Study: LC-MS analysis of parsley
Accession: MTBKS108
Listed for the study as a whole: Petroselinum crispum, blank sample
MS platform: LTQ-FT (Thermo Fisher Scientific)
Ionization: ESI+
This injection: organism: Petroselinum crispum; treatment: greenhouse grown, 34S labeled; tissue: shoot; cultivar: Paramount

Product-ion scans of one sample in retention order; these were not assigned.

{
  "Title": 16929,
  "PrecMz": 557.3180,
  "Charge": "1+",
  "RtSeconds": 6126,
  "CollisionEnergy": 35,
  "peaks": {"305.344": 24,"308.331": 27,"343.275": 31,"382.780": 26,"417.436": 27,"439.210": 36,"479.320": 34,"494.767": 34,"507.873": 44,"513.365": 33,"521.640": 27,"525.252": 69,"538.616": 63,"539.397": 100}
}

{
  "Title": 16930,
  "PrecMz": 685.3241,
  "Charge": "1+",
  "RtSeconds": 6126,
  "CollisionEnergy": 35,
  "peaks": {"265.186": 84,"295.275": 45,"359.334": 49,"369.213": 44,"375.211": 35,"435.512": 38,"476.484": 52,"497.731": 51,"569.531": 38,"613.481": 47,"619.380": 100,"626.674": 47,"640.499": 36,"642.815": 36}
}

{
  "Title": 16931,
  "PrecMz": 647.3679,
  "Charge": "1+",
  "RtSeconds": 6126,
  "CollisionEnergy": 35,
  "peaks": {"367.081": 8,"404.969": 7,"423.149": 31,"451.334": 11,"479.571": 11,"522.737": 11,"535.408": 13,"555.391": 5,"591.453": 100,"611.605": 11,"629.756": 30}
}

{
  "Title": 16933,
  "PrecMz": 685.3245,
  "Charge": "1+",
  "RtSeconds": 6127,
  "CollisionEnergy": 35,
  "peaks": {"237.110": 25,"352.772": 23,"390.329": 26,"434.357": 46,"445.405": 23,"475.434": 34,"477.399": 58,"591.466": 46,"622.707": 51,"624.756": 28,"637.331": 29,"643.483": 67,"668.956": 100,"669.567": 73}
}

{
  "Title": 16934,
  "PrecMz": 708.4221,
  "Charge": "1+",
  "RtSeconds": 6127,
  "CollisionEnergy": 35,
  "peaks": {"207.129": 59,"218.997": 39,"221.054": 21,"235.063": 46,"251.086": 100,"263.103": 68,"279.036": 41,"294.992": 18,"323.072": 45,"367.062": 24,"453.213": 23,"454.379": 13,"495.354": 98,"496.441": 24}
}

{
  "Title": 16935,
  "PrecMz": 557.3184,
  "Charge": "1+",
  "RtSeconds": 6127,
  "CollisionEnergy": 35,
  "peaks": {"190.874": 58,"214.153": 25,"234.820": 39,"297.213": 80,"307.301": 70,"311.386": 24,"347.408": 23,"431.005": 25,"469.391": 30,"483.203": 56,"498.791": 60,"521.553": 37,"538.786": 54,"539.674": 100}
}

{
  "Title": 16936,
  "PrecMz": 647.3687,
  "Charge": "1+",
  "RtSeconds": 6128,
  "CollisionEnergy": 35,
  "peaks": {"331.296": 5,"366.830": 7,"379.058": 8,"518.720": 9,"589.575": 8,"591.463": 100}
}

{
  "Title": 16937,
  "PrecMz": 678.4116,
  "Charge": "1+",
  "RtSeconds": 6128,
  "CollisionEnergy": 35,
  "peaks": {"190.925": 24,"206.967": 77,"218.945": 55,"221.026": 88,"235.083": 51,"237.245": 11,"251.101": 100,"263.027": 74,"264.970": 15,"278.840": 15,"295.093": 27,"306.897": 11,"323.001": 17,"350.971": 17}
}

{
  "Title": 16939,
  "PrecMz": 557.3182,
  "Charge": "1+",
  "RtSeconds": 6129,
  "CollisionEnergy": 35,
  "peaks": {"287.020": 37,"298.144": 27,"317.079": 32,"365.450": 47,"367.140": 25,"442.755": 44,"461.534": 24,"465.173": 27,"492.763": 24,"497.453": 48,"507.809": 44,"511.031": 33,"538.556": 64,"539.830": 100}
}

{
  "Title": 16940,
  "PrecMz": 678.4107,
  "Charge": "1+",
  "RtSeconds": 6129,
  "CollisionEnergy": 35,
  "peaks": {"191.077": 25,"206.960": 54,"219.035": 56,"221.103": 74,"234.953": 34,"251.077": 100,"263.144": 94,"265.070": 23,"278.954": 26,"294.991": 19,"306.935": 10,"322.722": 20,"646.359": 15,"659.673": 13}
}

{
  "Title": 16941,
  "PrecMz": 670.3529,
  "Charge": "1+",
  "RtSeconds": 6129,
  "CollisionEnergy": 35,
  "peaks": {"407.282": 100}
}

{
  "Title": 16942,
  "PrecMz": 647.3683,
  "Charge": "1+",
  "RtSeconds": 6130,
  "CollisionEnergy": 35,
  "peaks": {"277.158": 9,"367.143": 36,"423.242": 29,"477.455": 9,"479.580": 26,"535.251": 100,"547.614": 17,"570.012": 29,"587.267": 8,"591.336": 84,"601.641": 11,"611.717": 24,"618.813": 12,"629.490": 17}
}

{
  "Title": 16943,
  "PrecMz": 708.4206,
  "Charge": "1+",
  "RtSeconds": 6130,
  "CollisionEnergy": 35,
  "peaks": {"207.102": 17,"219.048": 21,"220.999": 25,"234.907": 22,"251.087": 79,"263.101": 54,"278.813": 21,"307.370": 11,"323.157": 13,"366.944": 12,"453.273": 33,"454.352": 12,"495.349": 100,"496.301": 82}
}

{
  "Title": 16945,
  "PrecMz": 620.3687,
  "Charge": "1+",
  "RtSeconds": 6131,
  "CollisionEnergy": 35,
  "peaks": {"191.025": 46,"206.973": 59,"218.943": 49,"221.081": 16,"235.036": 40,"251.053": 100,"262.906": 51,"278.984": 22,"295.047": 14,"306.981": 11,"320.895": 6,"323.122": 21,"350.796": 7,"512.878": 15}
}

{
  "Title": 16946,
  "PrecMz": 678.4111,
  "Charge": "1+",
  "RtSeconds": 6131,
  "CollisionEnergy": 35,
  "peaks": {"191.137": 26,"207.126": 35,"219.021": 51,"221.105": 69,"235.046": 39,"251.098": 100,"263.030": 41,"265.046": 29,"279.030": 20,"294.875": 26,"306.763": 18,"646.157": 30,"659.891": 12,"660.728": 21}
}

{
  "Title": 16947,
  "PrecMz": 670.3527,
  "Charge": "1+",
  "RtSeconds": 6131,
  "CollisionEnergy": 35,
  "peaks": {"669.426": 100,"670.385": 13}
}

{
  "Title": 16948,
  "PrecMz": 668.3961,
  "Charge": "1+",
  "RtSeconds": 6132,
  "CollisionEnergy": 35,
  "peaks": {"191.021": 42,"209.073": 75,"221.234": 54,"234.831": 71,"235.958": 37,"237.057": 69,"250.950": 36,"252.156": 61,"253.061": 63,"264.095": 65,"265.069": 100,"266.102": 38,"325.073": 42,"326.010": 43}
}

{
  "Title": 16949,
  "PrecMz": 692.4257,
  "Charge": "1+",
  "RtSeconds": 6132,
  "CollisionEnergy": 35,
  "peaks": {"207.045": 36,"219.050": 88,"221.098": 51,"235.005": 63,"251.038": 100,"262.805": 61,"264.856": 24,"278.997": 43,"306.824": 23,"367.322": 21,"630.815": 40,"633.454": 49,"673.743": 72,"674.580": 35}
}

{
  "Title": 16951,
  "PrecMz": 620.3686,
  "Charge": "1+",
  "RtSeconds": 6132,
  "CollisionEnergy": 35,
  "peaks": {"177.061": 7,"191.107": 40,"207.061": 58,"218.983": 41,"221.094": 12,"234.906": 45,"251.095": 100,"262.967": 75,"278.952": 26,"295.001": 19,"307.035": 10,"323.000": 38,"350.791": 14,"512.888": 16}
}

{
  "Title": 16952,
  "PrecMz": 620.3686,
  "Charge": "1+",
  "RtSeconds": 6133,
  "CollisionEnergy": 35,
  "peaks": {"190.962": 49,"207.072": 50,"208.103": 27,"218.953": 47,"220.006": 20,"234.859": 45,"235.977": 20,"251.013": 100,"251.969": 54,"263.006": 56,"264.162": 31,"278.974": 26,"322.975": 22,"324.162": 17}
}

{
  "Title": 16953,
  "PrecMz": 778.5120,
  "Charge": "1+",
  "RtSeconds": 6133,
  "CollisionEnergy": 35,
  "peaks": {"325.266": 30,"366.377": 11,"458.469": 16,"595.628": 28,"604.609": 19,"617.382": 11,"674.262": 14,"711.490": 13,"718.034": 16,"719.366": 100,"720.493": 11,"732.212": 11,"746.523": 17,"760.432": 18}
}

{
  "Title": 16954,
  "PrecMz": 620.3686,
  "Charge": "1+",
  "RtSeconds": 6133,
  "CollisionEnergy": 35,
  "peaks": {"191.080": 72,"207.029": 58,"208.025": 41,"209.009": 34,"219.051": 34,"221.053": 51,"234.962": 55,"250.991": 100,"252.027": 67,"253.025": 87,"263.101": 57,"264.094": 48,"265.115": 97,"322.974": 34}
}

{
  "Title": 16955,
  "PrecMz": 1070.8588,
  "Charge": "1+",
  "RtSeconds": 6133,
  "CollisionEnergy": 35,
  "peaks": {"403.249": 1,"419.352": 15,"420.351": 2,"478.495": 1,"496.409": 100,"497.364": 18}
}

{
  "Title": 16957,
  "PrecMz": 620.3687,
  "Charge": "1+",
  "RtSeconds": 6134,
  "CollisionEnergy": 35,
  "peaks": {"191.004": 37,"207.040": 54,"219.053": 42,"220.997": 15,"235.073": 34,"237.046": 7,"251.088": 100,"263.036": 56,"279.059": 24,"294.986": 19,"306.971": 15,"322.905": 25,"351.006": 10,"513.070": 8}
}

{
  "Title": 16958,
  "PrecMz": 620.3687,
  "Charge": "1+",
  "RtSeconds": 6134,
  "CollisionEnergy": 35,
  "peaks": {"190.999": 42,"192.026": 22,"207.007": 43,"208.087": 26,"218.992": 40,"219.964": 28,"234.950": 47,"235.995": 25,"251.023": 100,"252.032": 63,"262.995": 62,"264.089": 50,"279.017": 36,"322.926": 36}
}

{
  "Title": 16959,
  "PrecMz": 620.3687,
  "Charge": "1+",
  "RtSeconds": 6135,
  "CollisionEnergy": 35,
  "peaks": {"191.037": 65,"207.018": 28,"208.074": 36,"209.077": 47,"219.056": 31,"221.093": 42,"234.936": 51,"251.103": 100,"252.048": 64,"253.068": 100,"263.091": 53,"264.116": 29,"265.140": 53,"322.965": 47}
}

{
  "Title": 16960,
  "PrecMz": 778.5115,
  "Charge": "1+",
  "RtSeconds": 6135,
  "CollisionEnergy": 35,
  "peaks": {"317.169": 7,"429.278": 10,"519.969": 8,"524.423": 10,"548.626": 9,"571.455": 8,"648.415": 15,"697.908": 7,"704.630": 8,"718.892": 14,"719.534": 100,"744.429": 13,"760.786": 16,"761.436": 9}
}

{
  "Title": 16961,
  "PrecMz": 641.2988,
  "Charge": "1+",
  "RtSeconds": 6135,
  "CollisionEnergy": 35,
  "peaks": {"283.278": 100,"371.374": 15,"391.224": 18,"458.488": 17,"490.038": 17,"534.439": 31,"559.085": 16,"565.321": 46,"567.317": 16,"581.569": 19,"582.507": 15,"597.601": 52,"622.285": 33,"623.465": 88}
}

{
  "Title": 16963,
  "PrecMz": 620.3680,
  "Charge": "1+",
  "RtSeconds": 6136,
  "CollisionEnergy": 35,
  "peaks": {"191.005": 52,"206.983": 64,"208.062": 22,"218.946": 43,"220.067": 20,"234.951": 51,"251.018": 100,"252.105": 50,"263.074": 61,"264.143": 28,"278.953": 26,"322.851": 31,"324.036": 14,"351.051": 17}
}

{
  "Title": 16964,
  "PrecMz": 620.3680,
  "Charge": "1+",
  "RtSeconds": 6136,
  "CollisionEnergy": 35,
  "peaks": {"191.050": 63,"207.034": 63,"208.051": 36,"209.057": 44,"219.097": 41,"234.982": 70,"251.004": 100,"252.037": 70,"253.149": 97,"263.169": 71,"264.027": 31,"265.087": 83,"278.955": 41,"322.901": 48}
}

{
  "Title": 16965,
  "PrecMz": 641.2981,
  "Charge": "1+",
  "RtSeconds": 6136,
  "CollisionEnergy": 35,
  "peaks": {"339.400": 54,"357.178": 25,"361.084": 30,"389.422": 34,"390.349": 27,"407.166": 39,"437.358": 22,"458.340": 26,"553.324": 23,"582.355": 37,"594.758": 25,"622.407": 100,"623.329": 81,"624.513": 29}
}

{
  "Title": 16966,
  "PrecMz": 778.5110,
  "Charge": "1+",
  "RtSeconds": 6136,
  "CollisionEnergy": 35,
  "peaks": {"373.029": 19,"405.681": 15,"435.692": 15,"460.173": 22,"533.734": 16,"566.482": 25,"595.555": 23,"615.743": 14,"621.372": 22,"718.125": 15,"719.092": 100,"744.490": 46,"760.314": 44,"760.993": 17}
}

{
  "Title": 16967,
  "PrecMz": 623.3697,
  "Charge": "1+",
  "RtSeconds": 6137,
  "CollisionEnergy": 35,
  "peaks": {"191.028": 63,"209.041": 64,"221.049": 52,"234.923": 56,"236.959": 44,"251.008": 75,"252.180": 100,"253.065": 99,"254.025": 65,"264.071": 50,"265.044": 57,"266.065": 45,"278.915": 45,"322.973": 52}
}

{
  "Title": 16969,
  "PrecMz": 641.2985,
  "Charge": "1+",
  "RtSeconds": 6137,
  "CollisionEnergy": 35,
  "peaks": {"367.376": 41,"420.978": 48,"424.317": 45,"427.400": 41,"439.238": 50,"459.408": 46,"476.311": 66,"497.225": 48,"569.114": 65,"582.404": 68,"590.966": 48,"595.598": 67,"622.874": 100,"623.496": 74}
}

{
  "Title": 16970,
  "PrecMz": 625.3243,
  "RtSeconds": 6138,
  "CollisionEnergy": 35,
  "peaks": {"191.088": 27,"209.125": 24,"221.111": 29,"253.108": 18,"254.031": 22,"265.097": 41,"266.005": 22,"322.988": 27,"363.368": 48,"373.314": 100,"390.933": 21,"517.147": 21,"565.527": 36,"593.460": 48}
}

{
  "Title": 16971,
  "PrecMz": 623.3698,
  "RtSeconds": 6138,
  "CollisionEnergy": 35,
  "peaks": {"191.022": 56,"192.102": 44,"207.183": 46,"208.085": 46,"209.001": 62,"221.021": 47,"222.060": 42,"235.000": 47,"251.087": 49,"252.076": 65,"253.021": 100,"264.077": 43,"266.003": 45,"324.027": 52}
}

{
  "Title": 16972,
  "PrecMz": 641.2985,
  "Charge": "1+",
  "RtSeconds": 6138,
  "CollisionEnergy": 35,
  "peaks": {"207.139": 24,"313.072": 13,"335.334": 100,"373.302": 17,"486.286": 13,"567.228": 15,"587.461": 16,"597.719": 13,"609.188": 22,"613.425": 17,"624.507": 13}
}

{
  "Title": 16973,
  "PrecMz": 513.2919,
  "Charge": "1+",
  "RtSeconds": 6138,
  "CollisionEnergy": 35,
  "peaks": {"298.755": 22,"358.371": 83,"401.441": 34,"421.222": 61,"496.878": 100}
}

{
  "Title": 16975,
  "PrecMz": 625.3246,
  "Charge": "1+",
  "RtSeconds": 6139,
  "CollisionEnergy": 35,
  "peaks": {"191.217": 34,"208.922": 74,"209.960": 31,"221.190": 50,"252.302": 28,"253.150": 64,"265.159": 53,"291.216": 30,"325.984": 29,"363.296": 100,"373.326": 95,"390.667": 45,"549.338": 33,"565.515": 45}
}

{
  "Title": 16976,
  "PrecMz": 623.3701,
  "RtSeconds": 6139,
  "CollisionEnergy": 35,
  "peaks": {"190.913": 54,"192.096": 34,"193.073": 35,"206.981": 34,"208.987": 50,"221.011": 32,"235.091": 35,"251.160": 52,"252.024": 33,"253.189": 100,"254.117": 48,"264.073": 47,"265.123": 64,"322.972": 35}
}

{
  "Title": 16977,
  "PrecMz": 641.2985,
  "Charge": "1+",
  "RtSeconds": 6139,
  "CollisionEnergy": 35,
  "peaks": {"284.315": 34,"333.772": 67,"373.343": 24,"408.036": 68,"549.708": 22,"580.475": 43,"598.320": 25,"623.038": 32,"623.992": 100}
}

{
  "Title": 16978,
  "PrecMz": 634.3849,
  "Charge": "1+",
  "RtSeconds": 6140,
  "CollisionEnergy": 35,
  "peaks": {"191.048": 45,"207.090": 54,"219.020": 39,"221.057": 45,"235.024": 33,"237.050": 9,"250.960": 100,"263.144": 75,"265.195": 5,"278.861": 17,"294.937": 9,"306.983": 10,"350.878": 10,"512.895": 6}
}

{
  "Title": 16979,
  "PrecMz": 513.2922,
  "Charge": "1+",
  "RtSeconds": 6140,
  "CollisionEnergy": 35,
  "peaks": {"187.193": 26,"211.764": 44,"235.081": 16,"421.906": 23,"455.506": 20,"495.463": 100}
}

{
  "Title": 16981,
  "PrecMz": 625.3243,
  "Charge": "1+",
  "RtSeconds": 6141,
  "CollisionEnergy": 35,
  "peaks": {"206.894": 27,"209.849": 22,"211.225": 37,"221.114": 22,"222.169": 21,"235.999": 33,"252.116": 23,"255.072": 40,"265.069": 43,"279.803": 23,"363.248": 100,"373.418": 36,"505.524": 24,"593.406": 21}
}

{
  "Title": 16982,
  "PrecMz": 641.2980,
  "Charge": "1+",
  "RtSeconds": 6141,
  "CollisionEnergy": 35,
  "peaks": {"296.847": 13,"335.330": 100,"349.304": 32,"398.898": 21,"428.361": 20,"623.611": 28,"624.437": 39}
}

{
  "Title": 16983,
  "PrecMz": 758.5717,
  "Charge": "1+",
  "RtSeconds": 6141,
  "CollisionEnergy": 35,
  "peaks": {"405.253": 20,"478.412": 100,"491.429": 16,"495.454": 26,"502.496": 94,"509.356": 26,"527.422": 70,"545.494": 40,"563.406": 19,"575.375": 17,"600.511": 18,"715.388": 63,"716.512": 75,"717.357": 28}
}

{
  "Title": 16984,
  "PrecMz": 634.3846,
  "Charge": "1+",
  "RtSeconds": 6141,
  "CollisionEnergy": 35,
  "peaks": {"191.021": 32,"207.053": 55,"219.015": 40,"221.150": 32,"234.992": 28,"251.011": 100,"263.127": 54,"265.156": 7,"279.091": 16,"295.144": 7,"306.860": 6,"323.081": 9,"350.981": 11,"512.811": 5}
}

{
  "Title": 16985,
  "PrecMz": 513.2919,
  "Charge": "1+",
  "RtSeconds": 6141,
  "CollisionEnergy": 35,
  "peaks": {"170.880": 39,"251.255": 32,"288.779": 100,"310.175": 100,"417.400": 39,"438.454": 89,"453.409": 35,"467.656": 35}
}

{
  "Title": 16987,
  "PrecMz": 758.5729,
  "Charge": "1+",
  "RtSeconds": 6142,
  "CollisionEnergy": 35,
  "peaks": {"478.435": 43,"493.268": 17,"495.472": 57,"496.399": 52,"500.987": 13,"502.443": 100,"527.578": 56,"545.586": 26,"563.396": 21,"575.455": 21,"691.274": 31,"715.514": 42,"716.427": 56,"717.383": 25}
}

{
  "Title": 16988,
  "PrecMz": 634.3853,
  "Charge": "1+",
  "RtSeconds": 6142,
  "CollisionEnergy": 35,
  "peaks": {"191.008": 42,"203.060": 6,"207.014": 56,"218.925": 40,"221.178": 47,"235.023": 33,"251.062": 100,"263.002": 52,"265.046": 8,"278.920": 18,"295.046": 9,"306.963": 10,"322.986": 8,"350.914": 8}
}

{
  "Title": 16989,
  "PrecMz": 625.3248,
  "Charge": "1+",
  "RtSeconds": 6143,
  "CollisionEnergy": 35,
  "peaks": {"363.347": 34,"364.159": 13,"373.375": 100,"374.358": 40,"556.185": 14}
}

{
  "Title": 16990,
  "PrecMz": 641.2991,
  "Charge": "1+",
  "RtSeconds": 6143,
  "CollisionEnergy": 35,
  "peaks": {"205.882": 40,"215.014": 52,"286.912": 100,"309.005": 85,"336.735": 55,"570.709": 40,"607.708": 66,"624.948": 99,"625.968": 58}
}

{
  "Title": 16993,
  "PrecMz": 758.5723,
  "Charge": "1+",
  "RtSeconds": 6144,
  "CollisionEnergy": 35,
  "peaks": {"276.977": 22,"478.402": 67,"495.407": 76,"496.283": 100,"502.567": 77,"520.212": 19,"527.590": 71,"545.525": 33,"563.288": 24,"583.490": 27,"709.572": 22,"715.352": 50,"716.456": 78,"717.635": 45}
}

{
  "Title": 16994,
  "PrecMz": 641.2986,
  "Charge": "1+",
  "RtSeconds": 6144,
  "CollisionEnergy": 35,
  "peaks": {"191.160": 49,"393.022": 27,"413.149": 27,"429.500": 89,"435.657": 34,"438.139": 39,"483.465": 34,"592.423": 96,"597.472": 100,"615.787": 34,"624.801": 83,"625.444": 98}
}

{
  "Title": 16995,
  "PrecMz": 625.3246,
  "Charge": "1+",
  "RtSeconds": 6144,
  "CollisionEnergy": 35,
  "peaks": {"363.297": 62,"373.232": 100,"374.412": 24,"391.012": 38}
}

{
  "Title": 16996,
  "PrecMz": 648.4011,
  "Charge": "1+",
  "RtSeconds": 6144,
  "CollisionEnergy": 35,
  "peaks": {"190.991": 41,"207.104": 41,"219.011": 37,"235.097": 21,"251.196": 42,"263.168": 100,"278.920": 25,"292.166": 18,"359.328": 13,"479.376": 15,"494.388": 16,"559.511": 12,"629.662": 15,"630.801": 22}
}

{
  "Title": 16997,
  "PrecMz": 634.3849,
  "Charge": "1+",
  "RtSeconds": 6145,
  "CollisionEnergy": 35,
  "peaks": {"191.046": 47,"207.042": 91,"208.096": 32,"219.045": 36,"220.061": 24,"221.092": 46,"222.154": 23,"235.038": 51,"236.073": 13,"251.015": 100,"252.050": 63,"263.015": 51,"264.030": 55,"278.926": 15}
}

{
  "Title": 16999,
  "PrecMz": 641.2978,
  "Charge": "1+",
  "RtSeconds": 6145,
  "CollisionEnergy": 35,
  "peaks": {"277.060": 73,"309.317": 15,"310.792": 72,"336.415": 100,"338.159": 21,"415.220": 29,"543.786": 16,"554.424": 23,"596.267": 38,"613.645": 43,"624.455": 23,"625.154": 29,"625.951": 29}
}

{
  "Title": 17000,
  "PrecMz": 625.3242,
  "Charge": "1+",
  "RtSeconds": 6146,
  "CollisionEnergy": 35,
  "peaks": {"363.249": 18,"364.349": 10,"373.234": 100,"374.322": 19,"391.086": 26,"392.027": 13,"550.494": 9}
}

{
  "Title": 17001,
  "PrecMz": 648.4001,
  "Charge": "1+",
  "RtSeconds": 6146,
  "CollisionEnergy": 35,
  "peaks": {"191.048": 96,"207.113": 47,"218.745": 38,"234.801": 85,"251.107": 100,"263.171": 99,"295.097": 45,"315.384": 28,"322.694": 34,"532.456": 28,"536.310": 28,"592.509": 66,"629.378": 49,"630.552": 27}
}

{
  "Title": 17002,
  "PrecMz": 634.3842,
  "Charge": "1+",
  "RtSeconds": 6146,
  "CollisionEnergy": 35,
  "peaks": {"190.998": 44,"192.137": 21,"207.138": 54,"208.149": 31,"218.803": 39,"220.041": 36,"221.173": 52,"222.103": 23,"235.024": 34,"250.995": 100,"252.168": 62,"263.029": 55,"264.121": 47,"617.505": 35}
}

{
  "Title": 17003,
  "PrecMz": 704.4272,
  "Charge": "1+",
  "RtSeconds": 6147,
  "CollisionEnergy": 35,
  "peaks": {"373.207": 27,"385.412": 42,"396.898": 26,"431.164": 27,"512.947": 29,"625.783": 40,"630.227": 29,"641.476": 39,"642.949": 27,"643.687": 46,"645.647": 32,"685.534": 100,"686.575": 75,"687.315": 41}
}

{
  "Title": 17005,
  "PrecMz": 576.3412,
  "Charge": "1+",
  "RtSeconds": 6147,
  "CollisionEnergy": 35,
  "peaks": {"162.969": 13,"176.974": 8,"191.023": 22,"207.117": 76,"219.033": 29,"235.121": 7,"250.982": 100,"263.106": 49,"278.877": 10,"295.060": 11,"307.045": 9,"338.819": 8,"351.013": 13,"469.144": 17}
}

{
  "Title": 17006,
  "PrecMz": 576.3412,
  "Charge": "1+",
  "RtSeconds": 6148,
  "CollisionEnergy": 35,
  "peaks": {"163.054": 10,"190.974": 24,"207.022": 64,"218.967": 24,"235.015": 9,"250.978": 100,"252.075": 9,"263.019": 32,"278.940": 13,"294.948": 14,"306.916": 8,"338.735": 7,"351.003": 7,"468.909": 21}
}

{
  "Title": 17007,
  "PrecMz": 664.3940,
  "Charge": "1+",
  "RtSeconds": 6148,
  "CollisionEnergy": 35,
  "peaks": {"191.084": 27,"207.007": 20,"218.919": 31,"220.981": 21,"235.064": 37,"251.127": 100,"263.126": 46,"278.868": 25,"306.673": 26,"322.814": 27,"367.068": 20,"607.378": 49,"645.382": 22,"646.539": 61}
}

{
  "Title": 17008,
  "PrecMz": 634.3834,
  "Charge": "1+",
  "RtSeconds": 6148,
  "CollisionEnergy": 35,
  "peaks": {"191.200": 29,"207.021": 68,"207.996": 32,"219.063": 33,"222.113": 20,"234.984": 28,"250.971": 100,"252.001": 41,"262.998": 63,"263.976": 53,"322.945": 28,"575.338": 17,"617.021": 22,"617.734": 34}
}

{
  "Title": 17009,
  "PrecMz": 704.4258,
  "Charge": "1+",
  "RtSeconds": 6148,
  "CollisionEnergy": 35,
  "peaks": {"454.378": 18,"470.408": 21,"491.655": 18,"517.521": 14,"603.688": 26,"623.408": 14,"629.196": 17,"643.080": 26,"643.733": 34,"644.546": 18,"645.645": 17,"685.616": 100,"686.330": 36,"686.958": 16}
}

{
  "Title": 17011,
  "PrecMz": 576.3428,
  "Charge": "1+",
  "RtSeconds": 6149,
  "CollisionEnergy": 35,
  "peaks": {"163.035": 17,"190.932": 32,"207.049": 74,"219.039": 28,"235.059": 9,"250.981": 100,"263.049": 41,"279.023": 15,"294.962": 14,"306.993": 9,"338.662": 6,"350.874": 11,"468.330": 5,"469.051": 17}
}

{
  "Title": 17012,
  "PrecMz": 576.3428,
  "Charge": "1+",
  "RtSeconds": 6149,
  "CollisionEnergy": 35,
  "peaks": {"162.976": 13,"190.945": 23,"207.028": 69,"218.966": 27,"234.967": 7,"251.047": 100,"251.980": 8,"262.952": 35,"278.939": 15,"294.925": 15,"306.984": 8,"338.870": 8,"350.776": 12,"468.913": 22}
}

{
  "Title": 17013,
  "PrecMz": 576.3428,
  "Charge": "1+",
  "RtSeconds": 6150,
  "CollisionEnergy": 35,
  "peaks": {"162.975": 13,"190.996": 31,"207.052": 77,"208.052": 51,"219.001": 25,"220.034": 21,"251.057": 100,"252.139": 88,"263.025": 35,"264.017": 34,"278.852": 17,"294.912": 17,"296.052": 14,"469.553": 51}
}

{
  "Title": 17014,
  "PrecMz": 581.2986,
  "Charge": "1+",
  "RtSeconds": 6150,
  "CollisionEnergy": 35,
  "peaks": {"192.988": 31,"208.110": 33,"209.133": 62,"209.967": 39,"220.965": 50,"252.070": 48,"253.001": 100,"254.101": 54,"255.061": 73,"265.109": 38,"266.037": 32,"275.152": 40,"319.161": 42,"472.953": 37}
}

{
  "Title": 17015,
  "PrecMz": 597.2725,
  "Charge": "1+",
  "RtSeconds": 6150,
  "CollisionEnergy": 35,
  "peaks": {"336.351": 21,"354.278": 18,"387.100": 35,"420.411": 24,"428.494": 17,"436.522": 37,"450.458": 27,"466.469": 18,"509.190": 43,"538.359": 35,"561.191": 24,"569.276": 28,"578.358": 50,"579.324": 100}
}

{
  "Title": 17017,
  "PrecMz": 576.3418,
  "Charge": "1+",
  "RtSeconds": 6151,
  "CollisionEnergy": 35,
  "peaks": {"162.986": 15,"177.088": 6,"191.012": 24,"207.032": 72,"219.026": 28,"221.168": 7,"235.077": 8,"251.079": 100,"263.114": 44,"278.959": 10,"294.963": 13,"306.857": 8,"351.046": 7,"468.950": 26}
}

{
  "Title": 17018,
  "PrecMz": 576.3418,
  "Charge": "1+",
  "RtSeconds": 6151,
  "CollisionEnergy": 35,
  "peaks": {"162.980": 10,"191.047": 23,"207.032": 73,"218.959": 26,"234.999": 11,"250.992": 100,"252.160": 9,"263.051": 44,"278.895": 16,"294.934": 16,"306.990": 10,"350.846": 11,"468.385": 9,"468.988": 20}
}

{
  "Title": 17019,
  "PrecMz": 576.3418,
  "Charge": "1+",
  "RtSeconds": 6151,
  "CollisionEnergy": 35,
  "peaks": {"190.901": 32,"207.040": 80,"208.062": 57,"209.034": 18,"218.993": 28,"220.045": 22,"251.033": 100,"252.000": 90,"253.061": 31,"263.007": 33,"264.013": 40,"278.924": 20,"296.017": 16,"469.907": 36}
}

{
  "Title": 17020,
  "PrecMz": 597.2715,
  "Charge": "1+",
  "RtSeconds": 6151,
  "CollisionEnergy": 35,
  "peaks": {"313.359": 14,"316.189": 18,"321.225": 18,"401.419": 25,"407.013": 23,"493.209": 42,"494.703": 41,"501.266": 26,"533.664": 20,"539.412": 41,"553.416": 13,"567.327": 20,"578.071": 48,"579.342": 100}
}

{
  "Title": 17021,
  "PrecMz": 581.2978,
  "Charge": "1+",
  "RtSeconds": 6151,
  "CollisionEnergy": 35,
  "peaks": {"207.069": 36,"209.222": 78,"220.984": 34,"252.116": 100,"253.074": 80,"254.183": 79,"255.037": 57,"265.120": 54,"267.156": 38,"319.384": 80,"398.267": 40,"470.719": 31,"471.880": 40,"549.324": 37}
}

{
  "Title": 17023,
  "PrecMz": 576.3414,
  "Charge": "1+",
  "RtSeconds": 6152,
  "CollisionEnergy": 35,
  "peaks": {"191.014": 34,"206.995": 73,"208.055": 56,"209.088": 21,"219.107": 25,"220.074": 22,"251.088": 100,"252.067": 75,"253.103": 29,"262.968": 31,"264.060": 37,"265.093": 14,"278.893": 19,"469.969": 39}
}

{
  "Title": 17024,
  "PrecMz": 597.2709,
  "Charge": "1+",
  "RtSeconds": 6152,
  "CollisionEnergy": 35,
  "peaks": {"207.153": 35,"307.028": 33,"317.239": 37,"323.180": 38,"383.005": 44,"428.780": 51,"458.303": 37,"475.213": 59,"508.384": 39,"528.884": 48,"529.601": 60,"560.170": 68,"578.359": 49,"579.259": 100}
}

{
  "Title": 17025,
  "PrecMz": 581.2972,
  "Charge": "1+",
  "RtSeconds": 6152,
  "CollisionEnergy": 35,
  "peaks": {"191.983": 24,"207.213": 23,"208.860": 64,"221.146": 23,"241.141": 26,"251.967": 38,"253.046": 100,"254.075": 52,"264.321": 38,"265.091": 36,"266.168": 30,"319.229": 38,"472.662": 44,"548.959": 26}
}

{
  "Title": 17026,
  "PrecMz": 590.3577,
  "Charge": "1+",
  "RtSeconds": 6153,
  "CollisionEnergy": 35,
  "peaks": {"177.113": 7,"190.991": 35,"203.091": 9,"207.060": 74,"219.098": 23,"220.979": 14,"234.976": 9,"251.064": 100,"262.952": 44,"277.102": 8,"295.171": 8,"350.712": 10,"468.703": 5,"571.599": 7}
}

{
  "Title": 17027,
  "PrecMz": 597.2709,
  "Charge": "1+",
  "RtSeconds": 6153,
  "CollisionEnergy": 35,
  "peaks": {"362.059": 75,"505.393": 100,"580.458": 86,"581.157": 48}
}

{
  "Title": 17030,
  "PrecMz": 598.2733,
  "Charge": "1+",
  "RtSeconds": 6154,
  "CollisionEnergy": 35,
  "peaks": {"337.481": 100,"430.524": 96,"561.648": 51}
}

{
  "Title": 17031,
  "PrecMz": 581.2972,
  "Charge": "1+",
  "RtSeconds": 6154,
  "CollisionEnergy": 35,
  "peaks": {"319.098": 100}
}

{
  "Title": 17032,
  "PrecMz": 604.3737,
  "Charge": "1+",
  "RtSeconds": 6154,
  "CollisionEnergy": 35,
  "peaks": {"175.075": 4,"191.000": 31,"207.054": 71,"219.027": 29,"221.133": 7,"234.943": 6,"251.079": 100,"263.031": 72,"264.854": 4,"278.987": 21,"294.906": 13,"307.017": 11,"351.020": 7,"468.869": 10}
}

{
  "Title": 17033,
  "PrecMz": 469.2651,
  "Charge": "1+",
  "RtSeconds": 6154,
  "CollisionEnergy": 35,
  "peaks": {"197.097": 63,"219.193": 39,"231.055": 39,"241.177": 46,"258.918": 64,"297.190": 43,"329.345": 92,"339.160": 92,"379.336": 46,"381.340": 67,"421.470": 60,"441.479": 43,"450.546": 100,"451.468": 60}
}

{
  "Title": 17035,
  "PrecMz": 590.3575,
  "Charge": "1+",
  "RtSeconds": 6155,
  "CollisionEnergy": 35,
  "peaks": {"175.068": 6,"176.972": 10,"190.989": 33,"207.056": 84,"219.030": 38,"221.152": 21,"235.024": 16,"251.005": 100,"263.118": 58,"278.897": 10,"295.014": 11,"306.794": 10,"350.869": 7,"468.700": 5}
}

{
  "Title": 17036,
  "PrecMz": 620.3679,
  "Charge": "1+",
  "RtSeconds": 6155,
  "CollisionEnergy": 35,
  "peaks": {"191.115": 52,"207.088": 57,"219.033": 36,"221.075": 11,"235.055": 36,"250.981": 100,"262.999": 54,"278.983": 34,"294.895": 18,"306.947": 15,"322.965": 31,"350.863": 7,"394.941": 7,"512.800": 25}
}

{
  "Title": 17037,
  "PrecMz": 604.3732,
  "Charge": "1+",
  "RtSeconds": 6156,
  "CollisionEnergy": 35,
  "peaks": {"176.889": 6,"191.161": 33,"207.113": 91,"218.977": 30,"221.166": 18,"235.130": 11,"251.097": 100,"263.081": 75,"265.193": 12,"295.170": 8,"305.321": 16,"306.988": 11,"351.136": 6,"468.718": 28}
}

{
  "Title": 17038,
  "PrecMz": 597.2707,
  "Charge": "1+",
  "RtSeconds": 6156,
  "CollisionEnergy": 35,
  "peaks": {"235.003": 30,"300.187": 30,"374.048": 27,"447.085": 15,"488.571": 30,"499.059": 25,"580.659": 100}
}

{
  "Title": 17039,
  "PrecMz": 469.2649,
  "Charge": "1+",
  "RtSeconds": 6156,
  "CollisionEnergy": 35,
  "peaks": {"167.200": 79,"247.983": 100,"450.840": 86}
}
